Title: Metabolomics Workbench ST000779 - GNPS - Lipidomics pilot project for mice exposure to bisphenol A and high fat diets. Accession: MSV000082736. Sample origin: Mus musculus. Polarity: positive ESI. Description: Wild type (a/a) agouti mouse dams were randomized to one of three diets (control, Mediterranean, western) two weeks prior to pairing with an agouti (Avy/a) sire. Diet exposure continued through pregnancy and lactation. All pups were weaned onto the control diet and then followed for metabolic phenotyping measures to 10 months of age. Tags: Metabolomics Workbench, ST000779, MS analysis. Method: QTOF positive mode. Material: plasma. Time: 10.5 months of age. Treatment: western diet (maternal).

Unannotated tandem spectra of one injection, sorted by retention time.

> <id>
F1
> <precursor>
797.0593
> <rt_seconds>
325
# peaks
184.073 6 | 310.311 18 |
385.273 6 | 598.165 26 |
599.503 10 | 603.029 28 |
616.179 6 | 616.491 5 |
711.537 10 | 754.539 67 |
756.547 29 | 788.532 20 |
788.578 7 | 788.621 16 |
792.197 96 | 792.532 100 |
792.610 6 | 797.069 16
END

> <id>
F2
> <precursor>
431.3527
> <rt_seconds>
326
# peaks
137.097 8 | 149.096 14 |
163.112 20 | 164.115 15 |
165.092 100 | 166.095 66 |
167.097 28 | 177.092 18 |
178.095 9 | 191.107 16 |
192.110 10 | 195.036 63 |
205.122 16 | 206.126 12 |
237.084 100 | 403.351 11 |
413.371 13 | 429.374 14
END

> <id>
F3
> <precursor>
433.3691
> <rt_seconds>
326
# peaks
165.091 7 | 166.095 7 |
167.097 4 | 195.036 12 |
237.083 8 | 239.000 7 |
398.374 12 | 416.383 8 |
431.380 100 | 433.374 29
END

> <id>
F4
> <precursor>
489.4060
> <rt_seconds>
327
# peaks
59.064 7 | 195.035 8 |
237.084 9 | 239.001 23 |
289.290 5 | 307.302 10 |
398.374 40 | 416.385 24 |
431.380 100 | 433.027 7 |
433.331 4 | 433.373 67 |
489.406 19
END

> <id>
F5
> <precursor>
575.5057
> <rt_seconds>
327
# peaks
195.037 2 | 237.085 3 |
239.000 4 | 295.006 2 |
398.373 10 | 413.359 2 |
416.382 7 | 431.380 24 |
433.289 2 | 433.362 11 |
433.387 10 | 447.018 2 |
472.335 5 | 489.362 3 |
489.397 8 | 489.424 2 |
573.698 2 | 575.502 100
END

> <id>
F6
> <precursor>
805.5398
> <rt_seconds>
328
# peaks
184.073 54 | 185.076 6 |
778.540 100
END

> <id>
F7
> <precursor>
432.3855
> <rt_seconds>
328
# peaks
195.036 6 | 237.082 6 |
238.086 7 | 305.319 5 |
323.332 19 | 397.369 100 |
415.379 51 | 432.381 31
END

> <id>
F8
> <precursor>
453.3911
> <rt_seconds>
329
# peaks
149.023 9 | 165.091 6 |
195.037 12 | 217.016 8 |
259.065 27 | 289.184 7 |
313.274 43 | 323.330 10 |
341.340 7 | 397.368 100 |
415.378 36 | 429.368 11 |
429.391 7 | 432.393 14 |
435.388 7 | 447.352 31 |
447.402 5 | 453.395 47
END

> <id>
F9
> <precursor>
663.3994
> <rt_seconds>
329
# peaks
195.036 9 | 217.017 100 |
259.065 39 | 313.276 40 |
323.329 16 | 397.371 68 |
415.380 39 | 429.377 16 |
432.381 13 | 435.381 20 |
447.347 25 | 447.379 9 |
453.128 6 | 453.324 7 |
453.396 71 | 469.323 10 |
469.368 22 | 663.393 55
END

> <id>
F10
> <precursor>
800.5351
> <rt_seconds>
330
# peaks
184.073 16 | 780.555 100
END

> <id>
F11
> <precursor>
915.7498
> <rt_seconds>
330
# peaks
184.074 7 | 469.360 4 |
617.452 6 | 780.557 100 |
800.525 46 | 800.576 56
END

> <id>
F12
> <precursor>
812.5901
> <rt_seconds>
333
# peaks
184.074 46 | 617.182 13 |
618.184 48 | 754.541 72 |
804.560 100 | 812.600 37
END

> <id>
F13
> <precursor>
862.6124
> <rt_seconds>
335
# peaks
184.073 22 | 754.541 71 |
804.557 100 | 862.606 26
END

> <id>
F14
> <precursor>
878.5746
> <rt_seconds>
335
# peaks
184.073 13 | 695.497 2 |
754.543 4 | 804.558 42 |
819.493 2 | 862.596 13 |
878.571 100
END

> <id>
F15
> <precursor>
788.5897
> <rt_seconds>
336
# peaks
184.073 24 | 730.540 100
END

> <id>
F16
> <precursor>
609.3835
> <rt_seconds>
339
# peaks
59.063 9 | 327.079 28 |
383.142 39 | 415.207 9 |
439.206 93 | 495.269 55 |
551.333 100 | 551.508 5 |
609.380 44
END

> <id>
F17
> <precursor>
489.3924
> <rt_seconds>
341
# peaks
57.073 4 | 131.085 7 |
137.095 8 | 149.093 8 |
149.134 4 | 163.073 8 |
165.090 11 | 177.092 29 |
191.141 8 | 205.125 5 |
215.140 7 | 317.249 4 |
359.302 8 | 364.360 26 |
373.307 13 | 429.373 100 |
489.392 98
END

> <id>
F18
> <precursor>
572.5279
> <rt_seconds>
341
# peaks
149.095 7 | 163.075 5 |
165.091 8 | 173.137 4 |
177.092 19 | 191.146 6 |
233.156 6 | 289.210 9 |
303.232 5 | 345.287 5 |
364.360 17 | 401.375 7 |
429.373 90 | 489.392 100 |
489.440 8 | 537.415 6 |
554.511 16 | 572.530 35
END

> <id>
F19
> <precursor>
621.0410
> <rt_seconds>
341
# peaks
165.090 19 | 177.090 13 |
250.996 10 | 282.283 25 |
300.294 13 | 364.363 10 |
427.009 27 | 429.374 100 |
445.028 21 | 447.389 9 |
489.400 86 | 536.498 15 |
554.504 25 | 572.436 49 |
572.523 55 | 603.025 10 |
603.044 18 | 621.043 72
END

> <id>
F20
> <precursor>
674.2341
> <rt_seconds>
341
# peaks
429.375 17 | 445.023 12 |
453.125 4 | 489.395 15 |
554.517 5 | 572.432 5 |
572.528 12 | 614.190 12 |
616.179 100 | 621.050 17 |
621.312 14 | 674.232 23
END

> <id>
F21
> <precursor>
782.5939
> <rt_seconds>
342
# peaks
184.073 100 | 185.077 28 |
186.078 10 | 595.472 12 |
719.467 16 | 756.557 17 |
778.541 80 | 780.089 7
END

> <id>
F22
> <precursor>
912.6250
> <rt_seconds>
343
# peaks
184.073 14 | 652.540 7 |
693.485 18 | 817.480 15 |
830.571 78 | 854.573 79 |
876.553 100 | 912.627 34
END

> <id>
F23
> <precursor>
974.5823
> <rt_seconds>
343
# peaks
184.073 12 | 780.556 100 |
830.570 8 | 854.570 27 |
876.556 10 | 912.618 5 |
974.587 31
END

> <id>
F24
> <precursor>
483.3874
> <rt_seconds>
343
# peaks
61.013 2 | 117.037 19 |
135.047 5 | 195.035 11 |
199.110 10 | 283.172 17 |
375.903 4 | 409.353 5 |
427.353 16 | 427.373 14 |
441.987 4 | 483.390 100
END

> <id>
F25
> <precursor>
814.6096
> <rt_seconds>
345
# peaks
184.074 14 | 756.558 100 |
762.556 9 | 814.610 25
END

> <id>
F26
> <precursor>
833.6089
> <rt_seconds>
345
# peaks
184.074 100 | 185.077 32 |
186.078 20 | 756.559 91 |
814.544 7 | 814.611 18 |
830.949 7
END

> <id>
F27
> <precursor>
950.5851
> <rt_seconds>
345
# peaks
184.074 12 | 756.558 100 |
833.584 31 | 950.590 34
END

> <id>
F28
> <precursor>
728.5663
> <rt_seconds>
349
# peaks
542.493 43 | 666.489 49 |
725.560 100 | 728.567 8
END

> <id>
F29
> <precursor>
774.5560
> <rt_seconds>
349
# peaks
542.490 34 | 666.484 47 |
725.558 100 | 728.567 10 |
774.564 7
END

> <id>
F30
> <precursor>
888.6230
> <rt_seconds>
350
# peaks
341.307 6 | 342.311 5 |
627.538 17 | 628.541 100 |
830.574 20 | 834.596 8
END
